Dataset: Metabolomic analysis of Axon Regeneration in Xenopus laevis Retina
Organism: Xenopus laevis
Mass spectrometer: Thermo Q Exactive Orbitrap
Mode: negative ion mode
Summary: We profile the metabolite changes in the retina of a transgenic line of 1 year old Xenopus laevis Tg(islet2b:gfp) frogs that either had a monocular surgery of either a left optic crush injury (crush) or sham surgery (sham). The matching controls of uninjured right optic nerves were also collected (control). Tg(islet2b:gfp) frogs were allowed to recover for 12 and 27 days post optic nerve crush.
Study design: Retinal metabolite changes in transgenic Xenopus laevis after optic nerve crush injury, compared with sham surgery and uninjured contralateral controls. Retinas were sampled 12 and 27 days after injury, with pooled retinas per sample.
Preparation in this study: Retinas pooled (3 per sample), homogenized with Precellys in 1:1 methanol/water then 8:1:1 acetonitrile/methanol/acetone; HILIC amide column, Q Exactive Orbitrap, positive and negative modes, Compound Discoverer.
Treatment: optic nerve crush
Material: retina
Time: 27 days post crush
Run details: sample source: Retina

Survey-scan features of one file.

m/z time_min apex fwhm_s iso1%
356.6810 2.14 2.0e3 13 -
137.0081 2.19 3.1e4 4 -
92.0057 2.19 3.0e4 5 -
128.9585 2.19 2.7e4 4 -
248.9604 2.19 2.6e4 4 -
68.9944 2.19 2.2e4 5 -
129.9747 2.19 1.8e4 4 -
114.0163 2.19 1.3e4 4 -
93.0066 2.19 1.3e4 5 -
118.0134 2.19 4.2e3 9 -
202.7957 2.19 3.2e3 21 -
297.1532 2.19 2.5e3 16 -
253.7841 2.19 2.2e3 17 -
87.7027 2.19 2.0e3 17 -
255.8817 2.21 1.8e3 7 -
789.3500 2.23 2.1e3 20 -
98.9056 2.25 6.4e3 24 -
188.8435 2.25 3.3e3 13 -
87.7074 2.25 2.0e3 8 -
182.8099 2.26 3.7e4 5 -
138.8591 2.26 3.6e4 8 -
170.8701 2.26 3.4e4 4 -
255.8221 2.26 3.3e4 4 -
137.0081 2.26 3.2e4 3 -
257.8192 2.26 3.2e4 4 -
252.0142 2.26 3.1e4 4 11
82.9528 2.26 3.1e4 12 -
158.8458 2.26 3.0e4 4 -
128.9585 2.26 2.8e4 4 -
180.8990 2.26 2.6e4 4 -
68.9944 2.26 2.5e4 15 -
214.8796 2.26 2.3e4 4 -
233.8082 2.26 2.2e4 4 -
231.8103 2.26 2.1e4 4 -
142.8957 2.26 2.1e4 20 -
135.9699 2.26 2.0e4 12 -
129.9747 2.26 2.0e4 4 -
196.8108 2.26 1.9e4 4 -
172.8671 2.26 1.8e4 4 -
191.8545 2.26 1.7e4 4 -
146.9377 2.26 1.7e4 4 -
189.9310 2.26 1.6e4 4 -
166.8323 2.26 1.6e4 4 -
80.9155 2.26 1.4e4 4 -
231.9315 2.26 1.2e4 7 -
185.8651 2.26 1.2e4 6 -
138.0046 2.26 1.1e4 17 -
84.9499 2.26 1.1e4 12 -
114.0162 2.26 1.0e4 4 -
259.8163 2.26 9.5e3 5 -
112.9823 2.26 9.1e3 17 -
136.9088 2.26 8.5e3 5 -
258.9160 2.26 8.2e3 6 -
182.8960 2.26 8.1e3 4 -
834.5086 2.26 8.0e3 7 35
351.9108 2.26 7.9e3 4 -
216.8766 2.26 7.7e3 6 -
146.9650 2.26 7.2e3 6 -
210.7832 2.26 6.5e3 6 -
169.8488 2.26 6.1e3 7 -
159.8778 2.26 6.1e3 6 -
91.0009 2.26 6.0e3 4 -
128.8770 2.26 5.7e3 6 -
238.9315 2.26 5.1e3 5 -
132.8695 2.26 5.0e3 8 -
170.9434 2.26 5.0e3 8 -
172.0830 2.26 4.9e3 8 -
225.8970 2.26 4.7e3 4 -
145.9408 2.26 4.5e3 8 -
249.7891 2.26 3.9e3 5 -
132.8636 2.26 3.4e3 10 -
288.0876 2.26 2.9e3 15 -
126.9039 2.26 2.8e3 25 -
400.9094 2.26 2.8e3 30 -
228.0511 2.26 2.6e3 15 -
163.8461 2.26 2.5e3 6 -
292.7528 2.26 2.3e3 18 -
87.7086 2.26 2.1e3 10 -
408.1792 2.26 2.1e3 16 -
173.0843 2.32 1.0e4 14 -
836.5241 2.32 3.0e3 18 -
137.0081 2.33 1.1e4 6 -
169.8343 2.33 2.0e3 9 -
87.7089 2.35 2.0e3 15 -
82.9706 2.37 3.1e4 9 -
189.8918 2.37 2.1e3 17 -
789.3748 2.38 1.9e3 10 -
172.0832 2.40 3.9e3 9 -
186.0013 2.42 2.9e4 4 -
138.8591 2.42 2.8e4 9 -
123.9010 2.42 2.7e4 9 -
107.9926 2.42 2.3e4 6 -
182.8099 2.42 2.0e4 12 -
170.8701 2.42 2.0e4 8 -
164.0039 2.42 1.9e4 9 -
135.9699 2.42 1.7e4 9 -
189.9309 2.42 1.1e4 6 -
172.8671 2.42 1.1e4 8 -
129.9747 2.42 1.1e4 5 -
191.8545 2.42 8.6e3 4 -
